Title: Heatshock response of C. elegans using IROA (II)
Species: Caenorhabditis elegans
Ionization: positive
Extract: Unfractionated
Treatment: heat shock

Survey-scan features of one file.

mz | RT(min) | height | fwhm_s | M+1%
93.0651 | 0.86 | 1.5e7 | 1 | -
235.0568 | 0.86 | 1.0e7 | 2 | -
165.9668 | 0.86 | 1.0e7 | 2 | -
219.0829 | 0.86 | 8.7e6 | 2 | 26
196.1211 | 0.86 | 7.8e6 | 2 | -
186.1673 | 0.86 | 7.5e6 | 2 | -
214.0782 | 0.86 | 7.4e6 | 2 | 14
285.9676 | 0.86 | 7.0e6 | 1 | -
203.1446 | 0.86 | 6.4e6 | 2 | -
92.0613 | 0.86 | 5.8e6 | 1 | -
241.0768 | 0.86 | 5.4e6 | 2 | -
244.0111 | 0.86 | 5.1e6 | 2 | 29
269.9936 | 0.86 | 4.9e6 | 1 | -
182.1597 | 0.86 | 4.6e6 | 2 | -
225.1029 | 0.86 | 4.5e6 | 2 | -
301.9415 | 0.86 | 3.8e6 | 1 | -
249.0279 | 0.86 | 3.7e6 | 2 | -
168.9769 | 0.86 | 3.6e6 | 1 | -
233.0540 | 0.86 | 3.4e6 | 2 | -
216.0146 | 0.86 | 3.2e6 | 2 | -
189.1832 | 0.86 | 3.1e6 | 2 | -
197.1244 | 0.86 | 3.1e6 | 2 | -
185.1639 | 0.86 | 3.1e6 | 2 | -
202.1413 | 0.86 | 3.0e6 | 2 | -
236.0601 | 0.86 | 2.9e6 | 2 | -
200.0528 | 0.86 | 2.9e6 | 2 | -
251.0308 | 0.86 | 2.7e6 | 2 | -
248.0245 | 0.86 | 2.5e6 | 2 | -
288.9776 | 0.86 | 2.5e6 | 1 | -
200.0407 | 0.86 | 2.4e6 | 2 | -
166.9701 | 0.86 | 2.4e6 | 1 | -
183.1105 | 0.86 | 2.2e6 | 2 | -
240.0735 | 0.86 | 2.1e6 | 2 | -
217.9802 | 0.86 | 1.9e6 | 1 | -
224.0996 | 0.86 | 1.9e6 | 2 | -
274.0425 | 0.86 | 1.9e6 | 2 | 31
311.9983 | 0.86 | 1.8e6 | 2 | -
273.0037 | 0.86 | 1.7e6 | 1 | -
184.1606 | 0.86 | 1.7e6 | 2 | -
198.1336 | 0.86 | 1.7e6 | 2 | -
183.1631 | 0.86 | 1.7e6 | 2 | -
215.0731 | 0.86 | 1.6e6 | 1 | -
317.0152 | 0.86 | 1.6e6 | 2 | -
219.0949 | 0.86 | 1.2e7 | 2 | -
203.1211 | 0.86 | 1.2e7 | 2 | -
160.1777 | 0.86 | 1.2e7 | 3 | -
137.0290 | 0.86 | 1.1e7 | 2 | -
226.0426 | 0.86 | 1.0e7 | 3 | -
153.0029 | 0.86 | 7.4e6 | 2 | -
198.1043 | 0.86 | 7.2e6 | 2 | 13
178.0587 | 0.86 | 5.5e6 | 2 | -
228.0369 | 0.86 | 5.2e6 | 2 | 16
218.0917 | 0.86 | 5.0e6 | 2 | -
202.1177 | 0.86 | 4.4e6 | 2 | -
161.1811 | 0.86 | 4.2e6 | 3 | 20
194.0327 | 0.86 | 2.9e6 | 2 | -
92.1175 | 0.86 | 2.1e6 | 3 | -
198.1900 | 0.86 | 2.1e6 | 2 | -
232.0507 | 0.86 | 2.1e6 | 2 | -
276.0010 | 0.86 | 1.8e6 | 2 | 32
156.1496 | 0.87 | 1.1e7 | 2 | -
167.2013 | 0.87 | 1.1e7 | 3 | -
163.1730 | 0.87 | 9.9e6 | 2 | -
115.0470 | 0.87 | 9.2e6 | 2 | -
163.1820 | 0.87 | 7.9e6 | 3 | -
157.1530 | 0.87 | 7.3e6 | 2 | -
209.0654 | 0.87 | 5.6e6 | 2 | -
162.1697 | 0.87 | 4.4e6 | 2 | -
113.0403 | 0.87 | 4.4e6 | 2 | -
182.1362 | 0.87 | 3.8e6 | 3 | -
162.1787 | 0.87 | 3.7e6 | 3 | -
166.1980 | 0.87 | 3.7e6 | 3 | -
225.0393 | 0.87 | 3.7e6 | 3 | -
161.1285 | 0.87 | 3.6e6 | 3 | -
164.1765 | 0.87 | 3.2e6 | 2 | -
114.0437 | 0.87 | 3.2e6 | 2 | -
139.0979 | 0.87 | 2.9e6 | 2 | -
260.0270 | 0.87 | 2.9e6 | 2 | -
110.0713 | 0.87 | 2.3e6 | 3 | -
167.1486 | 0.87 | 2.3e6 | 2 | -
265.0438 | 0.87 | 2.0e6 | 2 | -
115.1230 | 0.87 | 1.7e6 | 3 | -
261.0306 | 0.87 | 1.6e6 | 3 | -
302.0860 | 0.87 | 1.3e7 | 3 | -
188.1758 | 0.87 | 1.3e7 | 2 | -
157.0802 | 0.87 | 9.0e6 | 2 | 12
195.1993 | 0.87 | 7.8e6 | 2 | -
197.2060 | 0.87 | 7.8e6 | 2 | -
238.0451 | 0.87 | 7.6e6 | 3 | -
301.0827 | 0.87 | 7.4e6 | 3 | -
190.1824 | 0.87 | 5.9e6 | 2 | -
196.2027 | 0.87 | 5.7e6 | 2 | -
243.0619 | 0.87 | 5.7e6 | 3 | -
298.0641 | 0.87 | 4.0e6 | 3 | -
169.0585 | 0.87 | 4.0e6 | 2 | -
194.1959 | 0.87 | 3.5e6 | 2 | -
242.0585 | 0.87 | 3.1e6 | 2 | -
254.0191 | 0.87 | 2.9e6 | 3 | 29
326.2381 | 0.87 | 2.6e6 | 3 | -
300.0792 | 0.87 | 2.3e6 | 3 | -
327.2412 | 0.87 | 2.2e6 | 3 | -
177.1194 | 0.87 | 2.2e6 | 2 | -
306.0905 | 0.87 | 2.2e6 | 3 | -
259.0359 | 0.87 | 2.1e6 | 3 | -
320.2179 | 0.87 | 2.1e6 | 2 | -
305.0873 | 0.87 | 1.9e6 | 3 | -
191.1857 | 0.87 | 1.6e6 | 2 | -
193.1926 | 0.87 | 1.6e6 | 2 | -
438.2420 | 0.88 | 1.6e7 | 2 | -
286.1121 | 0.88 | 1.4e7 | 3 | -
439.2454 | 0.88 | 1.3e7 | 2 | -
440.2488 | 0.88 | 1.2e7 | 2 | 34
285.1087 | 0.88 | 9.3e6 | 3 | -
358.1849 | 0.88 | 7.8e6 | 2 | -
161.0936 | 0.88 | 7.7e6 | 3 | -
124.0790 | 0.88 | 7.6e6 | 1 | -
363.2018 | 0.88 | 7.2e6 | 2 | -
445.2655 | 0.88 | 6.9e6 | 2 | -
437.2386 | 0.88 | 6.4e6 | 2 | -
364.2051 | 0.88 | 5.6e6 | 2 | -
446.2689 | 0.88 | 5.5e6 | 2 | -
248.2001 | 0.88 | 4.5e6 | 2 | -
359.1885 | 0.88 | 4.2e6 | 1 | -
142.0475 | 0.88 | 4.1e6 | 2 | -
243.1834 | 0.88 | 3.9e6 | 1 | -
362.1984 | 0.88 | 3.8e6 | 1 | -
436.2354 | 0.88 | 3.1e6 | 1 | -
284.1055 | 0.88 | 3.0e6 | 3 | -
368.2185 | 0.88 | 2.9e6 | 1 | -
369.2219 | 0.88 | 2.5e6 | 2 | -
239.0484 | 0.88 | 2.5e6 | 2 | -
247.1968 | 0.88 | 2.3e6 | 1 | -
544.2186 | 0.88 | 2.2e6 | 2 | -
537.1953 | 0.88 | 2.1e6 | 1 | -
192.0242 | 0.88 | 2.0e6 | 2 | -
121.0874 | 0.88 | 1.8e6 | 2 | -
115.0883 | 0.88 | 1.7e6 | 1 | -
130.0976 | 0.88 | 1.7e6 | 2 | -
246.1561 | 0.88 | 1.7e6 | 2 | -
187.0834 | 0.88 | 1.3e7 | 2 | -
216.0632 | 0.88 | 1.3e7 | 3 | 26
433.2254 | 0.88 | 1.3e7 | 2 | 37
148.0797 | 0.88 | 6.2e6 | 1 | -
134.0448 | 0.88 | 6.2e6 | 3 | 18
444.2622 | 0.88 | 4.4e6 | 2 | -
170.0925 | 0.88 | 2.6e6 | 3 | -
443.2588 | 0.88 | 2.6e6 | 2 | -
132.0563 | 0.88 | 2.5e6 | 1 | -
372.1562 | 0.88 | 1.9e6 | 2 | -
219.0732 | 0.88 | 1.8e6 | 2 | -
106.0684 | 0.89 | 1.4e7 | 1 | -
220.0766 | 0.89 | 4.6e6 | 3 | -
446.1929 | 0.89 | 4.5e6 | 2 | -
441.1763 | 0.89 | 4.0e6 | 3 | -
449.2029 | 0.89 | 2.9e6 | 2 | 44
442.1796 | 0.89 | 2.7e6 | 2 | -
138.0583 | 0.89 | 2.6e6 | 3 | -
223.0747 | 0.89 | 2.5e6 | 8 | -
447.1960 | 0.89 | 2.4e6 | 2 | -
453.2164 | 0.89 | 2.4e6 | 2 | -
448.1997 | 0.89 | 2.4e6 | 2 | -
237.0902 | 0.89 | 2.4e6 | 3 | -
454.2196 | 0.89 | 1.8e6 | 2 | -
245.1171 | 0.89 | 1.8e6 | 3 | -
133.0599 | 0.89 | 1.1e7 | 1 | -
221.0800 | 0.89 | 9.0e6 | 3 | -
522.2368 | 0.89 | 5.7e6 | 2 | -
74.0601 | 0.89 | 4.5e6 | 7 | -
521.2332 | 0.89 | 2.9e6 | 2 | -
150.0865 | 0.89 | 2.7e6 | 3 | -
529.2602 | 0.89 | 2.2e6 | 2 | -
445.1897 | 0.89 | 2.2e6 | 2 | -
77.0701 | 0.89 | 2.0e6 | 4 | -
124.0790 | 0.90 | 1.8e7 | 3 | -
121.0689 | 0.90 | 1.2e7 | 3 | -
523.2401 | 0.90 | 7.4e6 | 3 | 40
515.2131 | 0.90 | 5.7e6 | 2 | -
174.0559 | 0.90 | 5.6e6 | 5 | -
516.2164 | 0.90 | 4.1e6 | 3 | 43
132.0656 | 0.90 | 3.0e6 | 6 | -
277.1396 | 0.90 | 2.6e6 | 3 | -
124.9995 | 0.90 | 1.7e6 | 3 | -
531.2665 | 0.90 | 1.7e6 | 2 | -
222.1893 | 0.90 | 1.7e7 | 3 | 26
175.0592 | 0.90 | 1.2e7 | 5 | -
230.2161 | 0.90 | 1.1e7 | 2 | -
231.2195 | 0.90 | 9.8e6 | 3 | -
224.1960 | 0.90 | 8.6e6 | 3 | -
229.2128 | 0.90 | 5.5e6 | 3 | -
186.0163 | 0.90 | 3.9e6 | 4 | -
530.2635 | 0.90 | 2.9e6 | 2 | -
137.0824 | 0.90 | 2.8e6 | 4 | -
173.0526 | 0.90 | 2.6e6 | 5 | -
154.0781 | 0.90 | 1.9e6 | 4 | -
104.0706 | 0.91 | 7.2e6 | 1 | -
155.0815 | 0.91 | 3.9e6 | 3 | -
86.0511 | 0.91 | 2.3e6 | 3 | -
383.2159 | 0.91 | 2.1e6 | 3 | -
382.2126 | 0.91 | 2.1e6 | 3 | -
380.2057 | 0.91 | 1.7e6 | 2 | -
